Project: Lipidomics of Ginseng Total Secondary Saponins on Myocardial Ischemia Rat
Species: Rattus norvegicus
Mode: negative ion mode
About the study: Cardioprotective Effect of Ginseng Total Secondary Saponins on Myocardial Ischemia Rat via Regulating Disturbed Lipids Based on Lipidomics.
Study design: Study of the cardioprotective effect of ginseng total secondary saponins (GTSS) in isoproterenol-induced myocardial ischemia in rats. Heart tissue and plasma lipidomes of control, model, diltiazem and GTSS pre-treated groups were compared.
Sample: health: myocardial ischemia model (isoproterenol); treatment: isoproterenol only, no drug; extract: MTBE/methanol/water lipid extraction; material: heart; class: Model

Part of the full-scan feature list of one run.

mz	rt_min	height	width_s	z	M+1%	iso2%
413.279	10.97	1.0e3	9	-	-	-
758.440	10.99	2.4e3	5	-	-	-
925.455	10.99	1.1e3	19	-	-	-
772.455	11.01	1.2e4	5	1	36	-
923.451	11.01	3.0e3	5	-	-	-
762.426	11.03	1.2e4	4	-	-	-
949.523	11.03	1.1e4	10	1	50	-
726.449	11.03	6.9e3	9	-	-	-
973.524	11.03	3.0e3	12	-	-	-
921.491	11.03	2.7e3	12	-	-	-
623.238	11.03	2.1e3	16	-	-	-
899.507	11.04	5.7e3	10	-	-	-
727.453	11.10	3.2e3	9	-	-	-
600.390	11.12	4.2e3	10	-	-	-
459.327	11.12	1.9e3	9	-	-	-
740.459	11.12	9.8e2	11	-	-	-
571.363	11.15	1.1e3	8	-	-	-
972.510	11.19	1.5e3	4	-	-	-
861.469	11.21	1.0e4	10	1	46	-
595.386	11.21	9.0e3	5	-	-	-
791.490	11.21	8.7e3	7	1	26	-
948.509	11.21	4.7e3	19	-	-	-
548.378	11.21	4.6e3	4	-	-	-
745.426	11.21	4.2e3	7	-	-	-
762.513	11.21	3.1e3	12	-	-	-
1003.689	11.21	1.9e3	10	-	-	-
790.582	11.21	1.2e3	11	-	-	-
571.343	11.23	1.3e4	5	1	31	-
904.574	11.23	6.3e3	12	1	36	-
839.487	11.23	6.2e3	4	-	-	-
897.490	11.23	6.1e3	5	-	-	-
610.418	11.23	5.6e3	4	-	-	-
477.326	11.23	5.2e3	5	-	-	-
677.497	11.23	5.1e3	8	-	-	-
951.538	11.23	4.5e3	12	-	-	-
950.675	11.23	3.6e3	8	-	-	-
856.586	11.23	2.5e3	12	-	-	-
524.277	11.23	1.4e3	8	-	-	-
853.551	11.23	1.3e3	16	-	-	-
570.346	11.24	8.5e3	5	-	-	-
875.598	11.24	3.0e3	14	-	-	-
413.279	11.24	2.6e3	12	-	-	-
714.412	11.26	1.4e4	5	1	41	-
852.458	11.26	5.6e3	4	-	-	-
1013.477	11.28	1.1e4	8	1	58	-
901.497	11.28	4.7e3	4	-	-	-
930.474	11.28	2.8e3	4	-	-	-
925.486	11.28	2.3e3	8	-	-	-
911.485	11.30	9.5e3	12	1	63	-
579.391	11.30	5.9e3	4	-	-	-
1081.466	11.30	4.4e3	8	-	-	-
859.451	11.30	2.8e3	5	-	-	-
923.755	11.30	9.7e2	7	-	-	-
949.502	11.32	3.6e3	4	-	-	-
952.541	11.32	2.5e3	9	-	-	-
973.523	11.32	2.0e3	10	-	-	-
933.468	11.32	1.4e3	7	-	-	-
805.410	11.34	4.8e3	28	-	-	-
941.655	11.34	1.6e3	11	-	-	-
741.479	11.34	1.2e3	7	-	-	-
967.665	11.35	8.3e3	20	-	-	-
800.486	11.37	1.2e4	5	1	69	-
933.491	11.37	7.5e3	5	-	-	-
432.751	11.37	4.7e3	4	-	-	-
754.481	11.37	4.6e3	5	-	-	-
923.452	11.37	3.3e3	11	1	55	-
810.509	11.37	2.5e3	4	-	-	-
826.514	11.37	1.3e3	20	-	-	-
866.444	11.37	1.3e3	8	-	-	-
923.369	11.37	1.2e3	16	-	-	-
918.494	11.39	6.0e3	24	1	49	-
652.456	11.39	5.0e3	4	-	-	-
970.447	11.39	4.2e3	15	-	-	-
767.487	11.39	3.9e3	5	-	-	-
943.425	11.39	3.4e3	19	-	-	-
864.411	11.39	3.0e3	15	1	50	-
863.766	11.39	2.3e3	16	1	53	-
863.227	11.39	1.9e3	17	2	115	-
863.839	11.39	1.8e3	8	2	106	-
862.878	11.39	1.6e3	5	3	147	-
901.440	11.41	6.9e3	17	-	-	-
948.462	11.41	4.4e3	19	1	44	-
969.429	11.41	4.1e3	17	-	-	-
831.458	11.41	3.5e3	24	-	-	-
863.720	11.41	2.1e3	15	1	73	-
864.626	11.41	1.9e3	9	-	-	-
864.653	11.41	1.8e3	13	-	-	-
864.710	11.41	1.7e3	7	-	-	-
863.183	11.41	1.6e3	12	2	142	-
863.778	11.41	1.6e3	12	1	80	-
863.120	11.41	1.6e3	14	1	70	-
863.085	11.41	1.4e3	9	-	-	-
863.017	11.41	1.4e3	10	3	208	-
863.884	11.41	1.4e3	14	2	159	-
862.791	11.41	1.2e3	11	3	121	-
863.058	11.41	1.1e3	14	-	-	-
862.978	11.41	1.1e3	11	-	-	-
862.622	11.41	1.0e3	5	2	141	-
431.747	11.43	1.2e4	13	2	43	-
1021.443	11.43	1.0e4	20	1	57	-
